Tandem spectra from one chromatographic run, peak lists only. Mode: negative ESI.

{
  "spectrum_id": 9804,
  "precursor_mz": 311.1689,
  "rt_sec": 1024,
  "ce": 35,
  "peaks": [[59.0134,1.00],[67.9206,0.28],[91.0839,0.29],[95.1253,0.26],[95.9839,0.26],[143.1827,0.35],[149.9987,0.44],[163.0445,0.27],[178.8083,0.31],[311.1686,0.44]]
}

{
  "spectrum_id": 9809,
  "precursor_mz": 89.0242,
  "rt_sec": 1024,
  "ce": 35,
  "peaks": [[59.0133,0.49],[68.0234,0.30],[70.4555,0.32],[70.4999,0.33],[80.3161,0.33],[83.5034,0.38],[85.2463,0.36],[89.0239,1.00]]
}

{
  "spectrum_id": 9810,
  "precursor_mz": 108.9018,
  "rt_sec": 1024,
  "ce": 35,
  "peaks": [[51.6771,0.87],[54.2594,0.86],[66.3576,0.87],[79.8977,0.90],[87.2338,1.00],[91.1690,0.95],[93.1763,0.89],[94.0431,0.80],[96.7470,0.87]]
}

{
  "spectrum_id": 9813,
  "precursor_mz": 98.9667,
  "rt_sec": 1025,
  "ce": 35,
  "peaks": [[50.0560,0.30],[58.9395,0.30],[59.0133,0.33],[60.9927,1.00]]
}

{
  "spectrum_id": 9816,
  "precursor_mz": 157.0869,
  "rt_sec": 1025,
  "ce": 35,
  "peaks": [[59.0135,1.00]]
}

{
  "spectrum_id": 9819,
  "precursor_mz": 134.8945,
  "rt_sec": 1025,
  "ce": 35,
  "peaks": [[59.0133,1.00],[60.0329,0.38],[60.9927,0.36],[99.9252,0.73],[134.8942,0.93]]
}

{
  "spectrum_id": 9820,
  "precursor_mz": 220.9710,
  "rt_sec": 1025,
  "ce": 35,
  "peaks": [[59.0134,1.00],[81.0872,0.37],[125.9398,0.38],[166.9836,0.56]]
}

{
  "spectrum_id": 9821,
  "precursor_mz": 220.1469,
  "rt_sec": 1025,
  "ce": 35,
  "peaks": [[59.0134,0.29],[92.0371,0.19],[103.0305,0.22],[143.8878,0.24],[147.0436,0.22],[148.0526,0.28],[149.9909,0.26],[165.9117,0.19],[166.9830,0.20],[205.1230,0.37],[220.1458,1.00]]
}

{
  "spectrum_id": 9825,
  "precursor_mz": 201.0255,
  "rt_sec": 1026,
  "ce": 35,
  "peaks": [[56.6499,0.10],[59.0135,1.00],[71.9445,0.10],[77.3501,0.13],[86.9891,0.10],[104.6538,0.11],[117.7309,0.10]]
}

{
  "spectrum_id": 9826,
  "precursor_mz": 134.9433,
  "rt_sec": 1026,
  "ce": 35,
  "peaks": [[58.0357,0.60],[59.0134,1.00],[65.0140,0.68],[103.9876,0.63]]
}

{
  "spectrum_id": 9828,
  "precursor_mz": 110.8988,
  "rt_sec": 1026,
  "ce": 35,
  "peaks": [[63.9075,0.80],[70.4390,0.82],[87.1508,1.00],[87.3117,0.99],[106.3686,0.94]]
}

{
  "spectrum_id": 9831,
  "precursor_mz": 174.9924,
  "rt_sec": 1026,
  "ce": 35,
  "peaks": [[59.0136,1.00],[120.8977,0.20],[132.9813,0.19],[170.1541,0.18]]
}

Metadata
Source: Vibrio cholerae
MS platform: Thermo Fusion Orbitrap
Study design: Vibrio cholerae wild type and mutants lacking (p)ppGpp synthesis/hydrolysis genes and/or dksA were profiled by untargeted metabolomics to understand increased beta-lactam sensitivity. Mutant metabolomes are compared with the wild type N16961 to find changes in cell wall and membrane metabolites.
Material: bacterial cells
Method: hilic neg
Strain: N16961 background
Data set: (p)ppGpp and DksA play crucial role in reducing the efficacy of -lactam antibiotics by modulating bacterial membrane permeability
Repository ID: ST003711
